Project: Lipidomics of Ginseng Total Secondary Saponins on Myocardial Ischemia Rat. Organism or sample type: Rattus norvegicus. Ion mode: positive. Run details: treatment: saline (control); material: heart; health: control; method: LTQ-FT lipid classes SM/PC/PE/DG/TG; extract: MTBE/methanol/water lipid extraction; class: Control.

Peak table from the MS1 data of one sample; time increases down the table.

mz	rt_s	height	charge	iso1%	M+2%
489.242	94	5.4e3	-	-	-
792.594	243	3.4e3	-	-	-
696.536	244	2.9e3	-	-	-
792.594	270	3.8e3	-	-	-
927.661	299	4.9e3	1	81	-
680.515	301	4.3e3	-	-	-
703.500	314	1.5e3	-	-	-
820.238	349	3.5e3	-	-	-
752.250	349	3.4e3	-	-	-
703.500	357	1.6e3	-	-	-
816.583	360	2.2e3	-	-	-
928.664	362	2.0e3	-	-	-
426.321	372	5.1e3	-	-	-
590.237	377	2.0e3	-	-	-
590.237	390	1.9e3	-	-	-
703.499	403	3.1e3	-	-	-
440.337	404	4.5e3	-	-	-
428.337	405	4.5e3	-	-	-
816.583	405	3.7e3	-	-	-
707.253	409	3.8e3	-	-	-
603.251	420	4.3e3	-	-	-
524.277	426	3.3e3	-	-	-
928.665	437	3.7e3	-	-	-
522.283	438	5.7e3	-	-	-
536.371	534	4.0e3	-	-	-
428.373	543	5.6e3	-	-	-
526.290	543	5.5e3	-	-	-
713.197	583	3.5e3	-	-	-
518.322	584	4.9e3	-	-	-
713.248	587	3.7e3	-	-	-
816.583	596	4.4e3	-	-	-
426.218	596	3.4e3	-	-	-
482.324	606	5.6e3	-	-	-
625.251	606	3.7e3	-	-	-
494.420	607	4.9e3	-	-	-
701.470	611	2.2e3	-	-	-
590.237	614	3.7e3	-	-	-
540.462	615	5.8e3	-	-	-
404.236	616	3.2e3	-	-	-
420.259	616	2.4e3	-	-	-
526.291	618	1.9e3	-	-	-
441.188	622	4.5e3	-	-	-
590.237	623	4.1e3	-	-	-
588.409	626	3.2e3	-	-	-
830.552	630	3.7e3	-	-	-
502.293	631	5.5e3	-	-	-
441.188	636	4.1e3	-	-	-
496.436	641	5.0e3	-	-	-
588.409	651	5.5e3	-	-	-
441.189	652	4.7e3	-	-	-
603.269	668	5.0e3	-	-	-
814.537	834	5.4e3	-	-	-
680.480	856	4.8e3	-	-	-
759.573	859	5.7e3	-	-	-
761.587	869	4.9e3	-	-	-
790.537	870	3.8e3	-	-	-
808.585	872	4.8e3	-	-	-
429.241	873	5.8e3	-	-	-
697.541	877	4.8e3	-	-	-
830.550	879	5.6e3	-	-	-
880.771	883	5.2e3	-	-	-
814.660	888	3.8e3	-	-	-
814.536	891	3.5e3	-	-	-
812.605	937	3.3e3	-	-	-
744.553	939	4.7e3	-	-	-
834.601	942	4.5e3	-	-	-
761.587	948	5.1e3	-	-	-
898.786	967	5.7e3	-	-	-
883.714	978	5.6e3	-	-	-
873.772	979	5.5e3	-	-	-
788.618	979	3.2e3	-	-	-
817.610	984	3.3e3	-	-	-
634.540	985	5.5e3	-	-	-
590.238	985	5.0e3	-	-	-
898.785	1007	5.8e3	-	-	-
758.568	1009	3.4e3	-	-	-
916.833	1010	4.7e3	-	-	-
872.770	1011	5.3e3	-	-	-
634.540	1012	4.4e3	-	-	-
782.569	1018	4.6e3	-	-	-
1061.991	1021	5.1e3	-	-	-
901.803	1024	4.3e3	-	-	-
816.583	1024	4.1e3	-	-	-
758.568	1026	2.8e3	-	-	-
880.718	1026	2.5e3	-	-	-
873.774	1028	3.4e3	-	-	-
787.604	1030	3.8e3	-	-	-
904.793	1036	4.9e3	-	-	-
816.584	1039	3.7e3	-	-	-
902.817	1045	4.1e3	-	-	-
850.786	1047	5.1e3	1	63	-
768.553	1053	5.3e3	-	-	-
866.817	1053	4.6e3	-	-	-
898.785	1053	3.5e3	-	-	-
892.831	1054	5.4e3	-	-	-
833.583	1056	3.7e3	-	-	-
903.820	1060	2.7e3	-	-	-
900.801	1064	4.6e3	-	-	-
703.500	1064	1.8e3	-	-	-
794.602	1065	3.4e3	-	-	-
681.518	1070	4.3e3	-	-	-
849.773	1070	3.2e3	-	-	-
830.551	1072	5.3e3	-	-	-
403.232	1072	4.6e3	-	-	-
875.788	1072	4.5e3	-	-	-
792.553	1073	3.6e3	-	-	-
906.682	1073	2.8e3	-	-	-
814.659	1074	3.9e3	-	-	-
833.585	1074	3.6e3	-	-	-
901.805	1076	1.8e3	-	-	-
927.777	1079	5.5e3	-	-	-
697.540	1079	4.3e3	-	-	-
816.584	1079	3.7e3	-	-	-
703.500	1079	3.6e3	-	-	-
901.762	1080	5.6e3	-	-	-
850.786	1083	5.6e3	-	-	-
566.427	1086	3.2e3	-	-	-
833.582	1090	3.2e3	-	-	-
900.803	1092	5.0e3	-	-	-
792.549	1098	2.3e3	-	-	-
697.542	1099	2.9e3	-	-	-
794.601	1100	2.8e3	-	-	-
810.600	1100	2.5e3	-	-	-
429.240	1101	4.7e3	-	-	-
833.584	1101	4.0e3	-	-	-
814.661	1101	2.0e3	-	-	-
848.770	1104	4.7e3	-	-	-
768.553	1105	2.8e3	-	-	-
830.551	1106	4.1e3	-	-	-
872.770	1106	3.7e3	-	-	-
927.661	1110	4.8e3	-	-	-
816.584	1114	3.5e3	-	-	-
819.516	1114	2.4e3	-	-	-
810.598	1115	2.2e3	-	-	-
681.518	1116	4.1e3	-	-	-
718.470	1117	3.7e3	-	-	-
794.602	1117	3.3e3	-	-	-
703.499	1118	3.3e3	-	-	-
934.879	1121	4.8e3	-	-	-
960.895	1121	3.5e3	-	-	-
591.240	1131	3.3e3	-	-	-
413.266	1131	3.0e3	-	-	-
875.789	1132	3.2e3	-	-	-
902.816	1132	2.9e3	-	-	-
898.787	1133	2.1e3	-	-	-
850.787	1134	4.8e3	-	-	-
588.410	1134	3.1e3	-	-	-
900.801	1134	2.6e3	-	-	-
815.491	1134	2.2e3	-	-	-
875.789	1141	2.8e3	-	-	-
927.661	1142	3.2e3	-	-	-
830.550	1143	3.3e3	-	-	-
898.786	1144	3.1e3	-	-	-
848.769	1145	3.7e3	-	-	-
810.599	1145	1.9e3	-	-	-
697.541	1146	2.7e3	-	-	-
902.817	1147	2.3e3	-	-	-
851.788	1147	1.7e3	-	-	-
703.500	1150	2.8e3	-	-	-
429.240	1153	5.8e3	-	-	-
875.789	1153	2.9e3	-	-	-
591.241	1153	2.1e3	-	-	-
768.553	1156	2.4e3	-	-	-
803.542	1157	3.8e3	-	-	-
876.802	1158	3.9e3	-	-	-
833.585	1164	2.4e3	-	-	-
851.788	1165	1.7e3	-	-	-
815.491	1170	2.3e3	-	-	-
703.499	1178	3.4e3	-	-	-
403.233	1189	4.9e3	-	-	-
681.518	1189	3.9e3	-	-	-
848.771	1189	2.5e3	-	-	-
810.625	1198	3.9e3	-	-	-
876.801	1200	2.8e3	-	-	-
874.786	1201	3.0e3	-	-	-
703.500	1201	2.6e3	-	-	-
566.428	1202	2.9e3	-	-	-
794.601	1204	2.3e3	-	-	-
463.318	1207	1.8e3	-	-	-
679.489	1207	1.7e3	-	-	-
804.545	1208	2.5e3	-	-	-
703.499	1212	2.5e3	-	-	-
875.789	1215	2.4e3	-	-	-
681.518	1219	2.7e3	-	-	-
905.678	1219	2.2e3	-	-	-
833.584	1227	2.0e3	-	-	-
877.805	1228	1.7e3	-	-	-
875.790	1228	1.6e3	-	-	-
876.801	1239	3.2e3	-	-	-
442.191	1240	2.0e3	-	-	-
905.679	1240	1.9e3	-	-	-
442.192	1248	2.3e3	-	-	-
591.240	1250	3.2e3	-	-	-
810.625	1251	3.7e3	-	-	-
830.551	1251	2.7e3	-	-	-
819.517	1252	2.4e3	-	-	-
703.500	1252	2.1e3	-	-	-
804.546	1256	2.6e3	-	-	-
810.624	1259	2.4e3	-	-	-
681.517	1261	2.6e3	-	-	-
